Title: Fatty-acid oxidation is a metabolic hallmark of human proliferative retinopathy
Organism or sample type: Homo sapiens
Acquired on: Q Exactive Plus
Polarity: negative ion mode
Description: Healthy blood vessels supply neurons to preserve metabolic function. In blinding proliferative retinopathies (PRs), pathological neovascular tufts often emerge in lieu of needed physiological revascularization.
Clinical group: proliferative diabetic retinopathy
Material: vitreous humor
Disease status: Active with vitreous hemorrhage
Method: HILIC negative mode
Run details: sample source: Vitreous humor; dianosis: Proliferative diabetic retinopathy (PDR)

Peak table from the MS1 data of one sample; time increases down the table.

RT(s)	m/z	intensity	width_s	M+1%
228	469.289	1.4e5	4	-
228	599.381	1.9e5	8	-
229	434.300	3.7e5	13	-
229	492.286	3.1e5	11	-
229	406.250	2.2e5	2	-
229	295.052	1.9e5	3	-
229	267.046	1.7e5	2	-
229	364.239	5.2e5	25	-
229	537.343	4.3e5	16	-
229	283.264	2.3e5	4	-
229	427.110	2.2e5	3	-
229	691.388	2.2e5	10	-
229	137.036	1.4e5	7	-
229	449.292	6.2e5	19	-
229	141.070	3.2e5	8	-
229	450.323	2.1e5	3	-
229	71.014	1.8e5	3	-
229	495.304	1.8e5	4	-
229	136.991	1.7e5	4	-
229	157.032	1.6e5	3	-
229	568.387	1.5e5	2	-
229	195.051	3.1e5	16	-
229	117.001	1.8e5	2	-
229	175.051	1.7e5	3	-
230	345.107	6.9e5	5	-
230	286.105	2.8e5	2	-
230	422.054	2.6e5	3	-
230	451.307	2.5e5	3	-
230	459.312	1.7e5	4	-
230	643.364	1.5e5	6	-
230	400.072	1.4e5	2	-
230	431.281	1.4e5	6	-
230	80.917	1.5e6	2	-
230	408.284	4.6e5	18	-
230	253.075	4.0e5	18	-
230	467.302	3.8e5	11	-
230	318.069	2.4e5	4	-
230	246.981	2.4e5	11	-
230	200.989	2.2e5	5	-
230	340.051	3.9e5	4	-
230	212.066	3.0e5	4	-
230	87.045	1.6e5	4	-
230	509.113	1.5e5	3	-
230	261.127	1.4e5	5	-
230	554.372	2.7e5	6	30
230	426.294	1.5e5	4	-
231	525.343	1.0e6	24	-
231	108.996	3.7e5	3	-
231	197.043	2.6e5	5	-
231	482.302	2.6e5	4	-
231	420.265	2.2e5	2	-
231	383.234	1.9e5	5	-
231	515.302	1.6e5	2	-
231	553.037	1.4e5	1	-
231	130.051	1.2e6	5	5
231	172.958	7.7e5	24	-
231	115.040	7.4e5	5	-
231	155.066	6.5e5	5	-
231	512.331	5.7e5	17	-
231	212.054	4.8e5	6	-
231	258.047	4.3e5	5	-
231	481.318	3.1e5	7	-
231	509.315	1.4e5	4	-
231	88.040	4.1e5	6	-
231	212.064	3.6e5	8	-
231	372.027	1.7e5	4	-
231	230.065	1.3e5	2	-
231	177.023	6.3e5	7	-
231	266.076	3.7e5	7	-
231	160.922	3.6e5	5	-
231	385.009	2.3e5	1	-
231	231.060	1.8e5	2	-
231	321.197	1.7e5	2	-
232	162.920	3.3e5	5	-
232	551.359	2.4e5	2	-
232	172.023	2.1e5	3	-
232	514.051	2.0e5	3	-
232	214.079	2.0e5	2	-
232	130.944	1.4e5	2	-
232	350.045	5.0e5	4	-
232	208.020	2.2e5	3	-
232	432.048	4.3e5	4	-
232	290.024	2.2e5	4	-
232	454.030	1.4e5	2	-
232	74.025	5.4e5	5	-
232	141.037	1.5e5	2	-
233	268.041	6.4e5	4	-
233	171.020	1.6e5	1	-
233	581.371	2.5e5	7	26
233	141.035	1.5e5	8	-
233	250.081	5.4e5	4	-
233	100.934	2.9e5	7	-
233	210.089	1.7e5	3	-
234	581.044	2.9e5	3	-
234	293.023	2.1e5	3	-
234	100.497	1.6e5	1	-
234	169.081	1.5e5	2	-
234	531.233	1.4e5	3	-
234	439.019	2.9e5	3	-
234	320.972	2.2e5	3	-
